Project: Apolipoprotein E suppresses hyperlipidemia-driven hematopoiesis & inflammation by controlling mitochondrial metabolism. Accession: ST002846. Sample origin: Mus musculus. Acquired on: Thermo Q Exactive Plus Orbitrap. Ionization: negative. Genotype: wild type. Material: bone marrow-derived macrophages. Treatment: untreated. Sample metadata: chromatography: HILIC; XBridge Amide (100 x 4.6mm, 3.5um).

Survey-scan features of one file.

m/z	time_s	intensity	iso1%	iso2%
331.140	379	7.2e4	-	-
306.024	379	7.2e4	-	-
141.025	379	6.6e4	-	-
181.051	379	5.6e4	-	-
134.895	381	1.3e6	-	-
122.976	381	1.1e6	-	-
163.019	381	9.3e5	-	-
279.039	381	6.1e5	-	-
135.971	381	3.2e5	-	-
169.835	381	2.2e5	-	-
281.036	381	2.0e5	-	-
359.172	381	1.9e5	-	-
194.906	381	1.8e5	-	-
99.009	381	1.6e5	-	-
127.898	381	1.4e5	-	-
171.832	381	1.1e5	-	-
300.040	381	1.1e5	-	-
619.292	381	1.0e5	-	-
297.135	381	8.9e4	-	-
180.042	381	8.2e4	-	-
164.003	381	7.4e4	-	-
237.090	381	7.0e4	-	-
327.146	381	6.8e4	-	-
136.049	381	5.9e4	-	-
191.108	381	5.8e4	-	-
125.900	382	3.3e5	-	-
136.008	382	2.4e5	-	-
170.997	382	1.3e5	-	-
96.970	382	1.2e5	-	-
167.878	382	1.2e5	-	-
281.107	382	6.9e4	-	-
135.031	384	3.9e5	-	-
170.833	384	2.5e5	-	-
287.150	384	1.9e5	-	-
168.837	384	1.8e5	-	-
207.043	384	1.8e5	-	-
270.985	384	1.4e5	-	-
251.069	384	1.4e5	-	-
299.151	384	1.3e5	-	-
202.026	384	1.1e5	-	-
239.106	384	1.1e5	-	-
223.074	384	1.0e5	-	-
158.995	384	8.9e4	-	-
331.177	384	8.8e4	-	-
169.878	384	8.8e4	-	-
345.156	384	7.5e4	-	-
116.026	384	7.5e4	-	-
161.046	386	5.8e5	-	-
189.862	386	2.8e5	-	-
285.038	386	2.1e5	-	-
97.066	386	1.6e5	-	-
105.019	386	9.3e4	-	-
253.122	386	8.1e4	-	-
193.854	386	8.0e4	-	-
162.934	386	5.9e4	-	-
112.052	387	1.1e6	-	-
161.936	387	2.3e5	-	-
191.859	387	1.8e5	-	-
315.145	387	1.7e5	-	-
314.125	387	1.6e5	-	-
172.830	387	1.2e5	-	-
223.081	387	1.2e5	-	-
228.044	387	1.1e5	-	-
373.151	387	1.1e5	-	-
190.860	387	9.2e4	-	-
158.912	387	9.2e4	-	-
311.151	387	8.6e4	-	-
215.165	387	7.8e4	-	-
176.039	387	7.7e4	-	-
199.001	387	6.7e4	-	-
192.067	389	1.1e6	12	-
179.035	389	6.5e5	16	-
526.166	389	6.1e5	34	-
159.939	389	5.2e5	-	-
265.112	389	9.2e4	-	-
361.149	389	8.0e4	-	-
313.166	389	7.6e4	-	-
237.096	389	6.7e4	-	-
158.939	391	1.1e6	-	-
253.075	391	6.6e5	-	-
167.072	391	2.7e5	-	-
165.020	391	2.1e5	-	-
213.150	391	2.1e5	-	-
163.024	391	2.0e5	-	-
204.943	391	2.0e5	-	-
317.142	391	1.8e5	-	-
147.028	391	1.5e5	-	-
235.061	391	1.5e5	-	-
323.118	391	1.2e5	-	-
155.108	391	9.2e4	-	-
192.857	391	6.7e4	-	-
271.119	393	8.5e5	15	-
267.091	393	7.5e5	12	-
208.991	393	3.5e5	-	-
245.082	393	3.0e5	-	-
303.124	393	2.0e5	-	-
271.155	393	1.9e5	-	-
301.108	393	1.5e5	-	-
301.130	393	1.4e5	-	-
329.161	393	1.4e5	-	-
184.098	393	1.1e5	-	-
235.081	393	1.1e5	-	-
288.092	393	1.1e5	-	-
287.092	393	1.0e5	-	-
135.945	393	9.7e4	-	-
313.130	393	9.4e4	-	-
275.056	393	8.5e4	-	-
316.123	393	8.4e4	-	-
285.077	393	8.0e4	-	-
105.014	393	8.0e4	-	-
329.198	393	6.8e4	-	-
104.794	393	6.6e4	-	-
255.088	393	6.4e4	-	-
193.032	394	3.8e5	-	-
235.042	394	3.6e5	-	-
207.995	394	2.3e5	-	-
221.032	394	2.2e5	-	-
244.086	394	1.8e5	-	-
219.039	394	1.8e5	-	-
273.077	394	1.6e5	-	-
276.056	394	1.6e5	-	-
277.052	394	1.6e5	-	-
178.018	394	1.6e5	-	-
224.009	394	1.4e5	-	-
237.038	394	1.3e5	-	-
137.025	394	1.2e5	-	-
279.128	394	1.1e5	-	-
295.013	394	1.1e5	-	-
188.036	394	9.1e4	-	-
316.107	394	8.8e4	-	-
236.996	394	8.5e4	-	-
203.946	394	7.9e4	-	-
258.135	394	7.9e4	-	-
319.119	394	7.7e4	-	-
251.005	394	7.2e4	-	-
258.976	394	7.0e4	-	-
180.034	394	6.9e4	-	-
262.024	394	6.5e4	-	-
162.028	394	6.5e4	-	-
241.965	394	5.8e4	-	-
175.021	396	1.2e6	-	-
130.017	396	1.0e6	-	-
305.049	396	1.0e6	-	-
174.024	396	9.9e5	-	-
173.024	396	8.5e5	-	-
164.984	396	7.5e5	-	-
164.042	396	6.2e5	-	-
191.035	396	5.8e5	-	-
103.025	396	5.5e5	-	-
231.066	396	5.1e5	-	-
190.039	396	4.7e5	19	96
203.035	396	4.7e5	-	-
230.070	396	3.7e5	-	-
252.002	396	2.9e5	-	-
296.009	396	2.9e5	-	-
259.050	396	2.7e5	-	-
261.077	396	2.3e5	-	-
125.900	396	2.0e5	-	-
236.042	396	2.0e5	-	-
264.043	396	1.9e5	-	-
272.080	396	1.4e5	-	-
349.037	396	1.4e5	-	-
161.063	396	1.4e5	-	-
340.016	396	1.2e5	-	-
317.103	396	1.2e5	-	-
351.033	396	1.2e5	-	-
280.049	396	1.1e5	-	-
144.046	396	1.1e5	-	-
275.093	396	1.0e5	-	-
289.031	396	1.0e5	-	-
275.073	396	1.0e5	-	-
196.029	396	9.8e4	-	-
303.057	396	7.9e4	-	-
241.120	396	7.8e4	-	-
92.975	396	7.7e4	-	-
60.020	396	7.6e4	-	-
169.124	396	6.5e4	-	-
260.046	398	1.4e6	-	-
216.039	398	1.2e6	-	-
307.042	398	1.0e6	-	-
231.053	398	5.8e5	-	-
172.028	398	5.5e5	-	-
304.053	398	4.2e5	-	-
163.988	398	4.1e5	-	-
137.991	398	3.8e5	-	-
173.028	398	3.1e5	-	-
252.998	398	2.9e5	-	-
234.045	398	2.9e5	-	-
247.061	398	2.9e5	-	-
202.039	398	2.8e5	-	-
220.036	398	2.6e5	-	-
297.005	398	2.4e5	-	-
225.005	398	2.4e5	-	-
149.024	398	2.1e5	-	-
288.035	398	2.0e5	-	-
265.039	398	1.7e5	-	-
199.009	398	1.5e5	-	-
302.127	398	1.5e5	-	-
299.114	398	1.5e5	-	-
258.065	398	1.3e5	-	-
263.046	398	1.3e5	-	-
287.039	398	1.2e5	-	-
341.013	398	1.1e5	-	-
242.961	398	1.1e5	-	-
289.108	398	1.1e5	-	-
300.112	398	1.0e5	-	-
332.042	398	1.0e5	-	-
274.096	398	1.0e5	-	-
139.987	398	9.6e4	-	-
111.045	398	9.5e4	-	-
186.114	398	9.5e4	-	-
331.046	398	8.9e4	-	-
339.020	398	8.0e4	-	-
246.046	398	7.6e4	-	-
219.009	398	7.1e4	-	-
119.039	398	6.6e4	-	-
285.135	399	6.2e5	18	-
309.102	399	2.7e5	-	-
169.832	399	2.2e5	-	-
217.050	399	1.8e5	-	-
148.028	399	1.8e5	-	-
243.063	399	1.7e5	-	-
198.089	399	1.7e5	-	-
259.061	399	1.6e5	-	-
215.043	399	1.4e5	-	-
373.081	399	1.3e5	-	-
107.022	399	1.2e5	-	-
260.081	399	1.2e5	-	-
115.021	399	1.0e5	-	-
163.046	399	8.3e4	-	-
274.077	399	7.7e4	-	-
201.042	399	7.1e4	-	-
157.006	399	7.1e4	-	-
119.040	399	6.8e4	-	-
103.040	401	4.3e5	-	-
161.843	401	2.7e5	-	-
159.845	401	2.7e5	-	-
170.830	401	1.4e5	-	-
216.054	401	1.2e5	-	-
92.026	401	7.1e4	-	-
274.059	401	7.1e4	-	-
186.887	401	7.0e4	-	-
168.832	403	9.5e5	-	-
134.944	403	1.4e5	-	-
135.895	404	1.1e6	-	-
160.842	404	9.9e5	-	-
173.046	404	9.4e5	-	-
162.840	404	9.2e5	-	-
158.082	404	8.4e5	9	-
190.055	404	7.7e5	-	-
132.900	404	4.9e5	-	-
132.947	404	4.8e5	-	-
129.019	404	4.0e5	-	-
197.808	404	3.5e5	-	-
137.892	404	3.4e5	-	-
226.000	404	3.1e5	-	-
423.124	404	2.8e5	-	-
180.860	404	2.6e5	-	-
159.030	404	2.6e5	-	-
246.065	404	2.2e5	-	-
301.166	404	1.9e5	-	-
199.805	404	1.9e5	-	-
178.859	404	1.8e5	-	-
174.861	404	1.7e5	-	-
153.869	404	1.5e5	-	-
188.093	404	1.4e5	-	-
225.090	404	1.4e5	-	-
221.082	404	1.3e5	-	-
176.039	404	1.2e5	-	-
176.859	404	1.2e5	-	-
176.981	404	1.2e5	-	-
96.970	404	1.2e5	-	-
225.044	404	1.2e5	-	-
237.054	404	1.1e5	-	-
223.075	404	1.1e5	-	-
182.862	404	1.1e5	-	-
284.005	404	1.1e5	-	-
179.861	404	9.6e4	-	-
155.911	404	9.6e4	-	-
325.145	404	8.9e4	-	-
186.078	404	8.7e4	-	-
299.187	404	7.9e4	-	-
93.046	404	7.4e4	-	-
215.057	404	7.3e4	-	-
188.065	404	6.4e4	-	-
238.049	404	6.0e4	-	-
216.015	404	5.6e4	-	-
139.998	406	1.4e6	-	-
315.182	406	3.1e5	-	-
257.176	406	2.8e5	-	-
195.811	406	2.4e5	-	-
139.001	406	1.7e5	-	-
177.860	406	1.6e5	-	-
357.063	406	1.4e5	-	-
168.858	406	1.2e5	-	-
166.861	406	1.2e5	-	-
152.937	406	1.1e5	-	-
184.832	406	1.0e5	-	-
286.969	406	1.0e5	-	-
154.934	406	8.6e4	-	-
152.884	406	8.4e4	-	-
181.051	406	6.9e4	-	-
130.889	408	1.0e6	10	32
128.892	408	8.8e5	13	-
118.970	408	2.6e5	-	-
96.922	408	2.2e5	-	-
192.959	408	1.7e5	-	-
168.914	408	1.4e5	-	-
159.947	408	1.3e5	-	-
217.975	408	9.9e4	-	-
170.912	408	9.9e4	-	-
285.972	408	7.7e4	-	-
119.031	408	6.8e4	-	-
198.968	408	5.9e4	-	-
200.961	410	1.2e6	21	33
94.991	410	1.1e6	-	-
173.968	410	9.0e5	-	-
199.965	410	5.7e5	-	-
218.971	410	2.2e5	24	39
112.896	410	2.2e5	-	-
177.961	410	6.2e4	-	-
182.995	410	6.2e4	-	-
116.973	411	9.1e5	-	-
168.067	413	7.0e5	8	-
173.005	413	3.0e5	-	-
204.044	413	1.7e5	-	-
86.025	413	8.9e4	-	-
206.041	413	6.3e4	-	-
114.031	413	6.2e4	-	-
195.011	413	6.1e4	-	-
96.987	415	1.3e6	-	-
193.014	415	1.9e5	-	-
175.002	415	1.3e5	-	-
62.090	418	5.3e4	-	-
185.023	420	5.8e4	-	-
95.991	422	1.6e5	-	-
61.887	422	6.8e4	-	-
98.984	423	2.4e5	-	-
526.166	425	5.9e4	-	-
157.028	429	1.5e5	-	-
97.988	429	6.0e4	-	-
133.052	432	9.9e4	-	-
278.938	434	1.3e5	-	-
203.083	434	8.7e4	-	-
277.942	434	6.7e4	-	-
225.025	434	5.8e4	-	-
159.025	434	5.3e4	-	-
239.060	436	1.5e5	-	-
139.985	436	1.3e5	-	-
241.057	436	5.5e4	-	-
280.935	436	5.5e4	-	-
133.052	439	1.3e5	-	-
200.049	441	2.8e5	-	-
164.072	443	8.9e5	10	-
198.955	443	6.3e5	-	-
151.026	443	6.1e5	5	-
258.976	443	8.9e4	-	-
130.088	444	5.3e5	-	-
174.046	444	5.2e5	-	-
176.043	444	3.0e5	-	-
152.003	444	2.6e5	-	-
187.062	446	3.8e5	9	-
243.124	446	2.7e5	10	-
357.062	446	1.8e5	-	-
197.958	446	1.6e5	-	-
202.046	446	9.3e4	-	-
276.978	446	8.0e4	-	-
75.009	448	7.5e5	-	-
74.940	451	7.8e5	-	-
423.124	451	7.7e4	-	-
835.349	451	6.6e4	-	-
128.030	453	1.2e5	-	-
353.988	453	6.2e4	-	-
444.656	453	6.2e4	-	-
133.053	454	2.5e5	-	-
128.030	454	1.5e5	-	-
106.923	454	1.4e5	-	-
496.994	454	7.8e4	-	-
75.009	456	1.2e6	3	-
195.976	456	7.6e5	-	-
498.991	456	1.8e5	-	-
498.325	456	1.5e5	-	-
331.480	456	1.2e5	-	-
91.967	456	8.6e4	-	-
839.345	456	7.6e4	-	-
836.516	456	5.9e4	-	-
834.683	456	5.8e4	80	-
658.670	456	5.6e4	-	-
698.001	456	5.6e4	-	-
87.973	458	8.7e5	-	-
89.970	458	5.3e5	-	-
123.949	458	2.0e5	-	-
354.987	458	1.8e5	-	-
63.993	458	1.7e5	-	-
694.007	458	1.4e5	-	-
409.987	458	1.1e5	-	-
327.486	458	1.1e5	-	-
517.990	458	1.1e5	-	-
461.991	458	1.1e5	-	-
836.683	458	9.6e4	-	-
